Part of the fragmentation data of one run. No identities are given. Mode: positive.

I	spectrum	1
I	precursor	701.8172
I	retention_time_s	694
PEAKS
peak_mz:175.1360 | RelativeIntensity:5
peak_mz:701.8132 | RelativeIntensity:100

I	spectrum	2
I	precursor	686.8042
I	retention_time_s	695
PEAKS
peak_mz:389.2518 | RelativeIntensity:16
peak_mz:409.7724 | RelativeIntensity:9
peak_mz:685.2452 | RelativeIntensity:9
peak_mz:686.8014 | RelativeIntensity:100

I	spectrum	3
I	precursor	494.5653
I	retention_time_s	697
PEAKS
peak_mz:242.2859 | RelativeIntensity:5
peak_mz:492.5489 | RelativeIntensity:11
peak_mz:494.5656 | RelativeIntensity:100

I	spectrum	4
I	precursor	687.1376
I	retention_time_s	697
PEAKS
peak_mz:409.2665 | RelativeIntensity:4
peak_mz:438.2873 | RelativeIntensity:4
peak_mz:467.3050 | RelativeIntensity:6
peak_mz:679.4605 | RelativeIntensity:3
peak_mz:685.4404 | RelativeIntensity:13
peak_mz:687.1356 | RelativeIntensity:100

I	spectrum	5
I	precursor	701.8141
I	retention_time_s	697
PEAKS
peak_mz:700.4761 | RelativeIntensity:5
peak_mz:701.3885 | RelativeIntensity:4
peak_mz:701.4833 | RelativeIntensity:86
peak_mz:701.8113 | RelativeIntensity:100
peak_mz:702.1464 | RelativeIntensity:53

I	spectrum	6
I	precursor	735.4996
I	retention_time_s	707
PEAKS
peak_mz:732.9885 | RelativeIntensity:10
peak_mz:733.2520 | RelativeIntensity:7
peak_mz:733.4926 | RelativeIntensity:11
peak_mz:733.7347 | RelativeIntensity:7
peak_mz:735.4983 | RelativeIntensity:100

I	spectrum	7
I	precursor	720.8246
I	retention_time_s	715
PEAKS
peak_mz:380.2446 | RelativeIntensity:5
peak_mz:447.2962 | RelativeIntensity:7
peak_mz:525.3539 | RelativeIntensity:10
peak_mz:576.3818 | RelativeIntensity:6
peak_mz:718.9557 | RelativeIntensity:5
peak_mz:720.8270 | RelativeIntensity:100

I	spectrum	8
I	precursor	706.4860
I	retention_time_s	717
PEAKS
peak_mz:331.2201 | RelativeIntensity:5
peak_mz:563.3612 | RelativeIntensity:5
peak_mz:706.4868 | RelativeIntensity:100

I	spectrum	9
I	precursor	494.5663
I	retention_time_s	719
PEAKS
peak_mz:158.9648 | RelativeIntensity:3
peak_mz:492.5502 | RelativeIntensity:10
peak_mz:494.5659 | RelativeIntensity:100

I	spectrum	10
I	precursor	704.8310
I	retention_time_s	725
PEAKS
peak_mz:184.0733 | RelativeIntensity:21
peak_mz:186.1245 | RelativeIntensity:22
peak_mz:265.2548 | RelativeIntensity:24
peak_mz:331.2108 | RelativeIntensity:20
peak_mz:339.2890 | RelativeIntensity:100
peak_mz:340.2956 | RelativeIntensity:29
peak_mz:371.2422 | RelativeIntensity:20
peak_mz:409.2683 | RelativeIntensity:33
peak_mz:438.2939 | RelativeIntensity:28
peak_mz:447.2841 | RelativeIntensity:27
peak_mz:466.2917 | RelativeIntensity:27
peak_mz:525.3593 | RelativeIntensity:29
peak_mz:563.3751 | RelativeIntensity:44
peak_mz:621.4271 | RelativeIntensity:24
peak_mz:689.6978 | RelativeIntensity:21

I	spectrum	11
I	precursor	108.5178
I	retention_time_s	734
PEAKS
peak_mz:57.9396 | RelativeIntensity:11
peak_mz:72.9372 | RelativeIntensity:47
peak_mz:87.0049 | RelativeIntensity:26
peak_mz:90.9473 | RelativeIntensity:68
peak_mz:96.0122 | RelativeIntensity:15
peak_mz:97.0097 | RelativeIntensity:14
peak_mz:99.9483 | RelativeIntensity:100
peak_mz:100.9434 | RelativeIntensity:9
peak_mz:101.9496 | RelativeIntensity:9
peak_mz:102.9545 | RelativeIntensity:12
peak_mz:106.0159 | RelativeIntensity:8

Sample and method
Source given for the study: food metagenome
Mass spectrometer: maXis
Preparation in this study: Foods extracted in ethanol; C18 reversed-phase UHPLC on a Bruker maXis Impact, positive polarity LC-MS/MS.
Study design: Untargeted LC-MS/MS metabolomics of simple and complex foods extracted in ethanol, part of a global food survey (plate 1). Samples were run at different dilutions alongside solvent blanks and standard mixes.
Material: food
Extract: ethanol
Dose: 10x dilution
Method: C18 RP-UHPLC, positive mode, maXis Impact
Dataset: FOOD Project - Plate 1
